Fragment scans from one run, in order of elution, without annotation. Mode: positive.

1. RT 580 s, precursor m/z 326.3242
119.093 = 19, 145.096 = 18, 147.073 = 17, 147.121 = 16, 160.076 = 18, 167.145 = 19, 172.169 = 36, 214.222 = 22, 231.051 = 15, 241.145 = 17, 242.153 = 16, 256.263 = 100, 257.265 = 19, 267.166 = 19, 286.296 = 20, 309.211 = 18, 324.231 = 19

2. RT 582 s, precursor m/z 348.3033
135.120 = 84, 137.984 = 100, 184.152 = 65, 218.178 = 79, 229.089 = 65, 238.172 = 76, 262.211 = 87, 275.236 = 69, 279.913 = 63, 281.893 = 56, 291.117 = 66, 305.249 = 60, 306.888 = 60, 325.132 = 65, 346.116 = 68, 346.207 = 53

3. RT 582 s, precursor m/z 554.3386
155.096 = 44, 200.945 = 35, 210.125 = 56, 215.143 = 48, 252.888 = 38, 257.177 = 36, 262.079 = 39, 298.186 = 35, 301.220 = 37, 311.317 = 40, 344.265 = 35, 427.311 = 39, 458.303 = 36, 465.255 = 36, 469.366 = 45, 486.327 = 56, 519.326 = 44, 544.375 = 42, 551.355 = 100, 551.890 = 38, 552.146 = 41, 552.352 = 84

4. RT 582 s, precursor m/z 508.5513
193.152 = 66, 210.116 = 95, 249.153 = 74, 256.307 = 63, 283.331 = 69, 284.337 = 80, 289.117 = 66, 301.161 = 66, 325.832 = 62, 346.793 = 88, 382.320 = 71, 437.217 = 78, 439.151 = 100, 444.024 = 63, 459.799 = 63, 468.315 = 60, 471.100 = 94, 471.373 = 71, 490.543 = 68, 505.800 = 62, 506.334 = 62, 506.431 = 95

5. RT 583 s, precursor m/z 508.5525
111.117 = 59, 143.107 = 57, 172.117 = 59, 215.094 = 63, 221.143 = 66, 244.160 = 59, 265.958 = 61, 283.325 = 62, 284.854 = 61, 292.874 = 57, 307.188 = 55, 315.176 = 72, 337.137 = 62, 376.271 = 55, 429.316 = 57, 440.389 = 57, 441.310 = 58, 464.341 = 59, 467.239 = 61, 471.104 = 100, 504.173 = 70, 505.827 = 64

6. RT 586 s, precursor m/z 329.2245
95.079 = 17, 128.984 = 17, 140.109 = 15, 149.128 = 16, 161.129 = 16, 167.121 = 17, 175.988 = 15, 183.208 = 15, 240.264 = 19, 267.268 = 16, 268.271 = 27, 285.279 = 39, 286.280 = 100, 287.283 = 29, 293.296 = 17, 294.288 = 16, 303.286 = 14, 304.288 = 21, 326.332 = 15, 326.368 = 15, 327.177 = 23, 327.349 = 32

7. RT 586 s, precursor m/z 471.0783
95.068 = 13, 108.076 = 12, 116.055 = 26, 128.145 = 18, 161.068 = 12, 166.027 = 12, 172.117 = 34, 173.118 = 15, 184.895 = 15, 218.065 = 12, 270.977 = 13, 318.170 = 17, 329.812 = 15, 330.188 = 12, 342.163 = 12, 384.173 = 12, 400.291 = 13, 402.156 = 12, 468.284 = 13, 468.964 = 13, 469.291 = 100, 469.559 = 13

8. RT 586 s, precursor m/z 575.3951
137.151 = 17, 154.128 = 35, 185.060 = 18, 200.157 = 17, 207.104 = 19, 226.953 = 18, 235.131 = 20, 263.126 = 18, 283.230 = 19, 345.121 = 19, 372.997 = 19, 381.303 = 57, 383.321 = 31, 404.898 = 17, 407.227 = 18, 413.308 = 21, 465.236 = 19, 529.421 = 17, 532.846 = 19, 572.549 = 18, 573.351 = 19, 573.422 = 100

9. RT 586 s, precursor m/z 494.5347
133.977 = 53, 226.950 = 100, 231.165 = 58, 242.242 = 59, 243.290 = 54, 270.316 = 53, 288.177 = 58, 293.190 = 63, 316.802 = 51, 325.135 = 69, 341.703 = 53, 362.926 = 53, 383.362 = 58, 395.252 = 55, 407.327 = 51, 427.267 = 65, 449.300 = 69, 452.384 = 51, 457.387 = 54, 471.795 = 57, 492.280 = 53, 492.381 = 57

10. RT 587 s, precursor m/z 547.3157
119.051 = 77, 153.137 = 62, 163.034 = 73, 244.937 = 59, 272.194 = 76, 292.183 = 66, 386.383 = 62, 395.015 = 73, 419.275 = 69, 444.254 = 63, 445.255 = 100, 468.358 = 93, 475.355 = 73, 477.347 = 65, 481.256 = 80, 486.391 = 62, 529.388 = 87, 529.475 = 65, 543.526 = 65, 545.319 = 62, 545.369 = 75, 545.418 = 61

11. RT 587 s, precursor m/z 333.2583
107.094 = 63, 149.094 = 69, 153.056 = 56, 197.968 = 58, 204.143 = 61, 209.085 = 81, 221.128 = 69, 227.136 = 63, 237.880 = 55, 240.249 = 56, 259.210 = 67, 272.887 = 66, 274.177 = 73, 276.309 = 56, 292.887 = 66, 313.127 = 67, 330.224 = 81, 331.142 = 100, 331.174 = 58, 331.209 = 100, 331.241 = 78

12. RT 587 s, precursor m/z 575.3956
109.103 = 33, 135.124 = 41, 145.106 = 29, 153.127 = 65, 157.104 = 31, 231.105 = 31, 271.122 = 41, 285.220 = 33, 297.205 = 52, 299.161 = 31, 313.236 = 30, 371.152 = 32, 372.161 = 37, 381.296 = 99, 383.314 = 48, 423.269 = 53, 508.134 = 31, 529.325 = 35, 572.307 = 31, 572.448 = 32, 572.592 = 31, 573.430 = 100

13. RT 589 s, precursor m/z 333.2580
129.988 = 38, 139.987 = 36, 146.119 = 44, 184.135 = 36, 204.183 = 33, 212.803 = 44, 243.085 = 46, 245.155 = 45, 253.087 = 36, 263.743 = 44, 267.045 = 32, 283.110 = 35, 286.067 = 35, 293.126 = 38, 302.692 = 37, 311.302 = 47, 326.261 = 42, 329.247 = 33, 330.246 = 66, 331.103 = 41, 331.209 = 100, 331.260 = 54

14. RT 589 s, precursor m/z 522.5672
170.011 = 39, 184.887 = 46, 191.866 = 43, 227.034 = 35, 265.134 = 37, 270.315 = 100, 271.314 = 55, 282.317 = 68, 283.100 = 43, 285.243 = 39, 292.111 = 44, 353.094 = 36, 435.205 = 44, 441.303 = 63, 479.344 = 61, 486.326 = 37, 496.345 = 45, 519.330 = 50, 519.842 = 56, 520.101 = 51, 520.296 = 37, 520.570 = 80

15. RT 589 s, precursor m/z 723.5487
108.080 = 21, 165.164 = 33, 178.095 = 21, 186.818 = 23, 245.152 = 100, 246.159 = 21, 252.891 = 22, 257.234 = 21, 259.169 = 31, 327.224 = 21, 373.282 = 20, 381.277 = 24, 397.277 = 33, 423.285 = 32, 459.338 = 35, 461.306 = 27, 481.335 = 60, 501.290 = 21, 575.409 = 24, 685.429 = 26, 705.572 = 32, 721.569 = 51

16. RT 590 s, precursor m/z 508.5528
144.074 = 34, 177.093 = 35, 190.935 = 33, 226.953 = 35, 232.146 = 56, 242.294 = 38, 246.112 = 35, 270.312 = 36, 273.103 = 34, 289.184 = 46, 316.133 = 49, 359.191 = 39, 372.190 = 35, 377.282 = 41, 414.773 = 36, 441.260 = 40, 465.344 = 38, 471.107 = 64, 481.807 = 41, 490.546 = 35, 505.317 = 42, 505.369 = 100

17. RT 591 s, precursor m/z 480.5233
133.087 = 46, 185.089 = 48, 219.094 = 41, 228.275 = 53, 237.083 = 53, 242.285 = 53, 274.176 = 47, 301.215 = 41, 325.056 = 47, 329.093 = 49, 347.887 = 44, 397.140 = 46, 437.274 = 49, 439.377 = 49, 440.308 = 41, 441.294 = 100, 441.338 = 54, 451.389 = 43, 460.096 = 45, 478.290 = 46, 478.325 = 54, 478.377 = 54

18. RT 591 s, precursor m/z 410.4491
134.095 = 64, 186.089 = 75, 199.153 = 71, 200.151 = 56, 204.091 = 59, 215.248 = 59, 323.220 = 100, 351.298 = 52, 369.176 = 49, 371.152 = 53, 372.217 = 67

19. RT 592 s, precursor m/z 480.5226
91.890 = 59, 140.145 = 61, 173.097 = 73, 181.116 = 63, 189.095 = 61, 208.107 = 75, 247.159 = 76, 256.295 = 61, 285.034 = 64, 289.035 = 68, 371.194 = 68, 380.198 = 71, 395.137 = 95, 432.329 = 61, 441.292 = 78, 441.323 = 56, 442.301 = 86, 463.316 = 61, 477.320 = 100, 477.790 = 71, 478.362 = 64

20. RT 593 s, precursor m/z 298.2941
121.063 = 60, 144.103 = 48, 147.068 = 51, 184.886 = 56, 187.008 = 64, 187.117 = 60, 201.129 = 68, 201.971 = 58, 214.263 = 55, 227.961 = 51, 231.056 = 45, 239.238 = 56, 240.235 = 98, 245.149 = 60, 251.207 = 60, 253.866 = 74, 257.154 = 100, 257.240 = 65, 261.183 = 45, 283.180 = 59, 296.148 = 69

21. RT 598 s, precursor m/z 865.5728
105.072 = 100, 111.044 = 69, 137.130 = 57, 218.107 = 80, 268.094 = 74, 339.200 = 76, 349.269 = 71, 359.177 = 57, 415.317 = 59, 441.300 = 73, 447.140 = 59, 456.280 = 67, 466.921 = 60, 469.282 = 63, 473.097 = 70, 478.391 = 71, 533.246 = 60, 593.269 = 67, 664.949 = 57, 734.441 = 66, 831.172 = 61, 861.595 = 57

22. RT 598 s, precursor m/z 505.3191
105.072 = 57, 150.131 = 57, 163.118 = 73, 167.143 = 66, 171.067 = 60, 173.081 = 66, 212.235 = 66, 220.204 = 59, 232.981 = 61, 270.317 = 100, 287.202 = 72, 361.360 = 74, 362.222 = 57, 379.295 = 59, 395.205 = 72, 415.273 = 66, 459.236 = 62, 463.805 = 57, 464.302 = 57, 502.276 = 61, 503.287 = 74, 503.398 = 77

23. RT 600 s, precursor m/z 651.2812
158.962 = 12, 218.177 = 12, 221.114 = 13, 351.254 = 11, 365.319 = 11, 473.226 = 14, 485.242 = 11, 486.206 = 13, 503.242 = 18, 504.256 = 15, 514.224 = 20, 531.240 = 14, 552.291 = 12, 559.270 = 100, 560.276 = 42, 561.287 = 15, 578.288 = 12, 583.518 = 12, 587.266 = 34, 625.351 = 12, 633.314 = 14, 649.316 = 18

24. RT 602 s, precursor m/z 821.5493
117.058 = 60, 124.081 = 56, 158.972 = 60, 164.087 = 62, 226.948 = 100, 284.196 = 64, 294.896 = 56, 298.007 = 85, 312.845 = 56, 336.915 = 84, 347.242 = 60, 399.229 = 63, 422.336 = 62, 430.945 = 88, 437.183 = 64, 523.273 = 68, 524.828 = 58, 546.187 = 67, 551.860 = 60, 666.443 = 67, 683.458 = 59, 708.169 = 66

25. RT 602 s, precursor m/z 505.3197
108.087 = 36, 242.289 = 53, 243.947 = 54, 270.317 = 36, 283.244 = 43, 296.333 = 43, 328.888 = 37, 355.221 = 48, 366.944 = 53, 373.215 = 45, 397.276 = 44, 406.794 = 43, 438.239 = 37, 439.154 = 45, 440.159 = 37, 459.217 = 40, 461.349 = 44, 465.333 = 100, 466.333 = 40, 489.327 = 42, 503.289 = 63, 503.380 = 40

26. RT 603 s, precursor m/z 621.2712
150.129 = 31, 167.108 = 23, 226.953 = 22, 265.970 = 19, 337.216 = 20, 345.231 = 19, 447.217 = 37, 460.218 = 35, 462.271 = 18, 473.227 = 25, 486.975 = 22, 488.262 = 19, 517.260 = 20, 533.255 = 40, 552.467 = 19, 561.287 = 100, 562.286 = 55, 563.286 = 19, 583.422 = 19, 593.282 = 22, 594.295 = 23, 619.376 = 38

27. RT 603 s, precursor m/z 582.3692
156.984 = 35, 173.152 = 41, 176.136 = 35, 182.890 = 39, 213.134 = 37, 213.169 = 40, 226.956 = 100, 243.940 = 31, 252.878 = 39, 287.144 = 30, 311.302 = 31, 312.905 = 35, 330.220 = 36, 402.934 = 37, 445.168 = 30, 447.295 = 35, 447.900 = 53, 449.174 = 30, 537.591 = 32, 579.350 = 81, 579.475 = 40, 580.495 = 47

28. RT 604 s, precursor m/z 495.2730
112.099 = 34, 142.954 = 31, 158.013 = 26, 226.954 = 100, 268.823 = 29, 294.938 = 31, 307.899 = 40, 313.035 = 26, 362.930 = 58, 363.264 = 26, 364.247 = 30, 395.244 = 30, 416.302 = 32, 435.384 = 26, 452.477 = 27, 456.141 = 27, 464.760 = 35, 492.297 = 31, 492.540 = 33, 493.314 = 26, 493.413 = 35, 493.565 = 26

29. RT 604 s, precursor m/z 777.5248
158.972 = 56, 226.129 = 45, 305.166 = 68, 309.137 = 47, 311.267 = 55, 324.199 = 47, 362.930 = 46, 389.263 = 43, 393.307 = 51, 404.934 = 45, 413.262 = 100, 422.340 = 45, 439.878 = 53, 441.290 = 44, 469.317 = 59, 495.295 = 46, 573.152 = 46, 577.883 = 44, 709.911 = 49, 739.490 = 45, 775.453 = 55, 775.563 = 53

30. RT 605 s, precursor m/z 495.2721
147.123 = 32, 158.959 = 22, 172.124 = 29, 181.086 = 23, 184.886 = 26, 196.972 = 23, 226.951 = 100, 233.169 = 22, 236.171 = 21, 254.973 = 22, 262.088 = 20, 271.315 = 20, 294.940 = 25, 407.275 = 20, 411.156 = 24, 436.484 = 25, 463.261 = 23, 480.943 = 21, 492.376 = 22, 492.554 = 29, 493.293 = 22, 493.476 = 27

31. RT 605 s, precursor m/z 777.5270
129.987 = 64, 197.229 = 76, 209.035 = 76, 226.951 = 84, 228.069 = 66, 233.002 = 64, 300.969 = 66, 305.165 = 66, 305.193 = 73, 363.260 = 76, 368.317 = 66, 387.334 = 64, 393.346 = 86, 413.267 = 100, 428.190 = 63, 449.319 = 64, 537.254 = 74, 653.373 = 64, 673.496 = 76, 767.135 = 69, 774.534 = 80, 775.550 = 89

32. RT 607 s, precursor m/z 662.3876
173.094 = 30, 189.169 = 35, 197.098 = 39, 265.973 = 29, 269.153 = 34, 271.081 = 50, 276.160 = 30, 284.279 = 35, 291.234 = 41, 311.298 = 31, 320.862 = 30, 336.198 = 29, 355.093 = 31, 362.203 = 31, 406.255 = 100, 438.286 = 42, 496.242 = 31, 520.322 = 57, 521.328 = 31, 535.434 = 28, 635.420 = 37, 659.467 = 30

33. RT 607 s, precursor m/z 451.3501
144.067 = 17, 145.019 = 21, 187.163 = 18, 190.020 = 16, 191.179 = 19, 209.000 = 16, 226.946 = 18, 241.118 = 21, 305.174 = 15, 377.188 = 14, 381.268 = 21, 381.298 = 19, 413.264 = 100, 414.271 = 27, 417.337 = 14, 429.153 = 17, 448.305 = 13, 448.355 = 16, 449.324 = 26

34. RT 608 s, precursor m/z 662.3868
135.115 = 32, 147.079 = 33, 150.130 = 37, 176.101 = 35, 223.108 = 28, 226.943 = 30, 227.126 = 33, 232.977 = 28, 245.114 = 30, 262.925 = 32, 292.190 = 66, 321.871 = 38, 332.194 = 33, 406.254 = 100, 421.329 = 31, 477.132 = 36, 481.348 = 34, 495.249 = 32, 518.358 = 35, 596.393 = 28, 648.590 = 31, 659.517 = 30

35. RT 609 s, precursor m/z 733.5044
147.142 = 29, 158.965 = 22, 226.951 = 100, 242.923 = 22, 267.129 = 21, 270.989 = 25, 274.159 = 22, 291.312 = 22, 293.155 = 22, 305.171 = 21, 344.237 = 28, 351.293 = 21, 403.868 = 22, 440.332 = 22, 460.292 = 22, 490.338 = 24, 518.729 = 26, 525.959 = 22, 622.451 = 22, 729.611 = 24, 731.478 = 28, 731.524 = 35

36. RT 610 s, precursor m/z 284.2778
111.079 = 71, 147.954 = 96, 149.984 = 94, 151.026 = 75, 160.125 = 100, 169.899 = 88, 183.870 = 98, 219.103 = 73, 252.273 = 76, 266.279 = 82, 267.282 = 98, 282.286 = 90

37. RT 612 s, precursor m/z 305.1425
151.115 = 86, 208.027 = 80, 303.111 = 100

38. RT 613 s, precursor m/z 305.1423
149.026 = 60, 150.905 = 53, 170.967 = 67, 207.173 = 53, 212.240 = 57, 219.887 = 60, 222.206 = 67, 228.039 = 61, 230.120 = 50, 237.144 = 56, 238.908 = 50, 238.955 = 73, 249.809 = 100, 262.072 = 59, 265.150 = 51, 267.127 = 64, 277.120 = 73, 303.093 = 44, 303.232 = 67, 303.274 = 59, 303.319 = 57

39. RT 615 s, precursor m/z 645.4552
90.981 = 10, 105.073 = 15, 159.080 = 12, 172.132 = 11, 213.087 = 11, 226.948 = 13, 263.235 = 10, 274.140 = 12, 307.114 = 10, 319.150 = 13, 333.279 = 100, 334.280 = 30, 334.315 = 17, 445.084 = 13, 471.113 = 11, 608.327 = 12, 641.585 = 17, 642.449 = 19, 643.281 = 14, 643.354 = 15, 643.420 = 22, 643.482 = 23

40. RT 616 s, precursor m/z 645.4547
108.092 = 15, 172.117 = 12, 189.020 = 12, 226.953 = 16, 237.140 = 12, 302.992 = 13, 333.276 = 100, 334.281 = 50, 349.282 = 12, 362.938 = 12, 371.157 = 12, 471.104 = 14, 472.114 = 12, 481.264 = 12, 576.375 = 15, 584.495 = 13, 592.259 = 13, 641.610 = 12, 643.290 = 45, 643.437 = 17, 643.499 = 12, 643.618 = 12

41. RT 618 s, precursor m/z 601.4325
117.071 = 68, 136.143 = 100, 158.082 = 68, 173.075 = 76, 187.097 = 88, 199.158 = 68, 223.135 = 73, 247.127 = 68, 263.047 = 71, 324.664 = 85, 345.245 = 68, 401.938 = 80, 465.243 = 64, 472.420 = 71, 479.227 = 92, 502.411 = 69, 566.881 = 69, 568.313 = 83, 585.486 = 68, 598.384 = 80, 598.892 = 78, 599.389 = 75

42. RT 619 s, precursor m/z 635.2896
158.964 = 21, 226.952 = 26, 362.929 = 15, 430.913 = 41, 434.246 = 11, 447.218 = 11, 460.224 = 14, 461.235 = 20, 473.231 = 10, 488.258 = 8, 517.262 = 8, 533.256 = 15, 534.268 = 9, 535.265 = 12, 547.258 = 8, 561.288 = 100, 562.292 = 34, 563.297 = 41, 564.307 = 19, 607.295 = 11, 633.358 = 10, 633.439 = 9

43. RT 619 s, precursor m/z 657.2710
153.126 = 55, 182.188 = 55, 187.072 = 58, 223.123 = 57, 226.953 = 57, 252.878 = 76, 253.105 = 57, 257.108 = 66, 320.861 = 55, 344.236 = 58, 350.205 = 76, 388.951 = 57, 413.201 = 100, 478.284 = 64, 495.226 = 61, 507.100 = 70, 539.199 = 61, 540.245 = 100, 541.225 = 55, 585.278 = 59, 586.849 = 66, 653.472 = 66

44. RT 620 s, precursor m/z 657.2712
122.089 = 27, 179.070 = 29, 214.040 = 27, 264.948 = 37, 310.361 = 30, 312.130 = 31, 376.215 = 33, 387.000 = 30, 423.341 = 29, 427.358 = 27, 507.297 = 36, 519.926 = 28, 520.035 = 29, 534.503 = 31, 539.237 = 100, 540.253 = 75, 541.224 = 62, 583.467 = 34, 585.284 = 79, 586.287 = 34, 615.496 = 35, 622.396 = 29

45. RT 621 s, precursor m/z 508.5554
143.066 = 53, 200.954 = 71, 209.127 = 50, 226.962 = 64, 242.280 = 49, 245.095 = 63, 254.281 = 50, 255.097 = 50, 256.297 = 47, 269.305 = 64, 282.323 = 47, 301.958 = 51, 367.163 = 52, 371.192 = 59, 385.295 = 51, 438.289 = 57, 442.311 = 60, 471.102 = 100, 505.310 = 49, 505.425 = 60, 506.303 = 79, 506.570 = 91

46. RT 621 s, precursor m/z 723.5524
178.089 = 12, 179.091 = 14, 227.957 = 12, 232.150 = 11, 239.170 = 13, 244.139 = 13, 287.201 = 13, 311.318 = 12, 313.215 = 55, 314.215 = 18, 324.198 = 13, 366.226 = 13, 481.340 = 16, 482.331 = 17, 657.302 = 100, 658.306 = 40, 661.421 = 12, 679.284 = 33, 680.279 = 22, 705.582 = 20, 721.466 = 17, 721.523 = 15

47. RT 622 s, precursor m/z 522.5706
153.090 = 48, 158.974 = 51, 204.985 = 41, 217.105 = 42, 268.288 = 40, 270.129 = 41, 271.316 = 100, 282.333 = 54, 284.295 = 40, 349.320 = 40, 366.985 = 41, 384.913 = 45, 388.842 = 54, 399.793 = 43, 443.301 = 46, 444.349 = 40, 459.221 = 50, 486.298 = 58, 506.402 = 42, 518.313 = 50, 520.376 = 40, 520.580 = 48

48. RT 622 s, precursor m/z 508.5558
133.986 = 64, 158.970 = 67, 189.130 = 64, 200.867 = 63, 221.234 = 63, 243.125 = 71, 256.295 = 64, 269.296 = 75, 270.142 = 68, 270.308 = 66, 287.146 = 64, 320.270 = 74, 371.154 = 77, 373.392 = 94, 439.299 = 85, 441.291 = 100, 469.372 = 81, 469.795 = 63, 471.099 = 100, 472.254 = 64, 504.823 = 88, 505.340 = 79

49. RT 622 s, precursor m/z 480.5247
158.962 = 60, 225.047 = 76, 226.946 = 65, 230.068 = 50, 230.243 = 57, 239.161 = 45, 279.096 = 41, 313.147 = 45, 338.137 = 44, 342.074 = 41, 363.346 = 43, 411.182 = 45, 427.494 = 44, 432.862 = 48, 437.344 = 100, 439.281 = 43, 441.297 = 66, 444.316 = 56, 474.286 = 48, 477.259 = 55, 477.319 = 49, 477.432 = 45

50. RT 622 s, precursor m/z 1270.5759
226.955 = 4, 634.310 = 8, 635.322 = 100, 636.324 = 40, 637.333 = 12, 657.304 = 5

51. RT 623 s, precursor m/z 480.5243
123.114 = 51, 140.149 = 77, 172.113 = 77, 228.270 = 50, 232.121 = 54, 242.281 = 83, 256.302 = 59, 271.281 = 57, 299.105 = 83, 359.141 = 59, 372.161 = 63, 390.298 = 53, 409.432 = 59, 421.378 = 63, 437.219 = 53, 439.126 = 57, 439.276 = 56, 441.301 = 100, 442.298 = 59, 462.518 = 53, 477.302 = 39, 478.275 = 76

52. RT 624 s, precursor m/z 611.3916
135.005 = 51, 162.046 = 51, 169.148 = 47, 173.138 = 58, 193.159 = 100, 200.949 = 49, 226.956 = 100, 228.203 = 48, 272.196 = 52, 282.292 = 68, 294.939 = 52, 297.195 = 61, 340.188 = 56, 377.263 = 48, 473.116 = 50, 478.911 = 49, 497.438 = 49, 605.747 = 56, 608.434 = 49, 609.301 = 88, 609.401 = 89, 609.439 = 97

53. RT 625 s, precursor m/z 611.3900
133.071 = 37, 151.149 = 47, 173.078 = 36, 275.218 = 49, 283.259 = 42, 298.225 = 52, 314.151 = 44, 320.958 = 42, 325.220 = 38, 332.196 = 58, 337.143 = 41, 339.191 = 42, 371.112 = 42, 375.240 = 39, 405.926 = 37, 497.873 = 46, 536.298 = 43, 539.796 = 46, 577.303 = 42, 607.453 = 46, 607.703 = 47, 609.393 = 100

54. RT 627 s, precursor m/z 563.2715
226.950 = 53, 294.944 = 14, 362.927 = 32, 430.913 = 26, 433.204 = 9, 434.243 = 13, 435.254 = 23, 436.253 = 13, 447.213 = 34, 461.226 = 13, 462.249 = 10, 490.262 = 10, 507.285 = 10, 517.263 = 12, 518.279 = 14, 533.260 = 12, 534.261 = 14, 535.273 = 41, 536.265 = 21, 536.299 = 12, 561.286 = 100, 561.399 = 15

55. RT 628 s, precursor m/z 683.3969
123.120 = 55, 165.023 = 54, 211.093 = 51, 237.146 = 44, 241.174 = 51, 288.243 = 45, 298.287 = 46, 361.225 = 49, 361.259 = 53, 373.261 = 53, 402.286 = 45, 447.899 = 50, 521.376 = 83, 535.395 = 76, 536.289 = 60, 549.425 = 51, 596.385 = 100, 611.392 = 45, 615.402 = 53, 663.238 = 46, 663.946 = 57, 681.484 = 45

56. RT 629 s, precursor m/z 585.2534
125.093 = 37, 153.131 = 37, 167.144 = 40, 186.138 = 35, 187.092 = 47, 226.949 = 89, 256.210 = 37, 291.906 = 39, 325.044 = 35, 333.212 = 34, 379.918 = 92, 483.389 = 37, 517.294 = 34, 544.554 = 37, 557.326 = 46, 558.275 = 41, 581.829 = 39, 582.402 = 100, 582.588 = 49, 582.847 = 36, 582.894 = 52, 583.406 = 38

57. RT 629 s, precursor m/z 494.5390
107.981 = 52, 119.094 = 42, 121.094 = 42, 155.142 = 41, 158.954 = 50, 159.059 = 41, 226.951 = 100, 243.941 = 54, 263.141 = 62, 265.992 = 51, 270.319 = 60, 361.241 = 51, 405.846 = 42, 429.289 = 53, 433.206 = 41, 453.784 = 41, 455.301 = 80, 456.309 = 41, 463.280 = 54, 491.341 = 48, 492.553 = 79, 492.788 = 47

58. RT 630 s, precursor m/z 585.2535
131.086 = 57, 135.003 = 55, 161.017 = 51, 206.093 = 49, 226.947 = 51, 242.927 = 52, 283.279 = 56, 311.929 = 49, 361.243 = 57, 379.912 = 53, 380.931 = 52, 448.908 = 55, 449.200 = 52, 484.227 = 65, 484.341 = 52, 509.795 = 51, 516.252 = 50, 557.246 = 67, 582.360 = 60, 582.400 = 91, 582.901 = 100, 583.343 = 65

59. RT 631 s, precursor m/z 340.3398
116.071 = 96, 130.122 = 88, 232.985 = 77, 251.177 = 100, 271.290 = 90, 279.138 = 83, 327.195 = 100, 338.132 = 83, 338.209 = 96, 338.343 = 90

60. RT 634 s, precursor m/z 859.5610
158.962 = 9, 181.052 = 3, 216.915 = 3, 226.952 = 15, 231.135 = 4, 243.939 = 4, 265.967 = 3, 315.155 = 6, 333.162 = 4, 373.151 = 4, 375.175 = 4, 377.116 = 4, 395.319 = 4, 441.298 = 100, 442.304 = 30, 442.354 = 3, 443.304 = 8, 522.596 = 5, 556.872 = 3, 571.383 = 4, 582.128 = 3, 856.616 = 3

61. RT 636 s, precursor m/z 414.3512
105.069 = 91, 122.107 = 73, 123.101 = 61, 147.082 = 56, 172.119 = 42, 174.118 = 44, 190.111 = 38, 204.139 = 54, 245.061 = 76, 247.969 = 40, 271.170 = 55, 300.152 = 43, 301.118 = 42, 301.142 = 45, 303.914 = 53, 371.166 = 47, 372.176 = 42, 375.213 = 43, 398.393 = 60, 411.355 = 100, 411.384 = 42, 412.207 = 40

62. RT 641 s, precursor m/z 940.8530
158.964 = 13, 226.951 = 33, 252.880 = 8, 268.966 = 9, 293.175 = 8, 317.187 = 11, 362.924 = 26, 441.299 = 11, 447.929 = 8, 457.397 = 9, 483.353 = 8, 508.579 = 10, 522.598 = 100, 523.601 = 27, 524.605 = 12, 525.604 = 12, 526.413 = 10, 527.443 = 8, 567.260 = 10, 654.663 = 8, 665.233 = 9, 770.844 = 10

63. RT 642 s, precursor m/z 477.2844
122.096 = 100, 131.157 = 67, 158.961 = 53, 172.119 = 57, 188.029 = 63, 189.086 = 60, 189.168 = 56, 196.098 = 65, 203.852 = 60, 216.920 = 68, 220.111 = 55, 227.888 = 57, 241.038 = 51, 270.979 = 72, 307.189 = 59, 337.140 = 69, 338.938 = 51, 395.151 = 63, 441.297 = 63, 473.094 = 60, 474.108 = 81, 475.409 = 52

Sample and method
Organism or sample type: Cyanobacteria
Mass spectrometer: maXis
Preparation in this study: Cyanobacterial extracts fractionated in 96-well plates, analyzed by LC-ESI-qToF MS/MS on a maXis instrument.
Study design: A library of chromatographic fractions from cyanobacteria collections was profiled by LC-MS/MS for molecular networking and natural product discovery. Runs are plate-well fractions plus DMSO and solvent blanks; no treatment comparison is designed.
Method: LC-ESI-qToF MS/MS, maXis
Dataset: Cyanobacteria
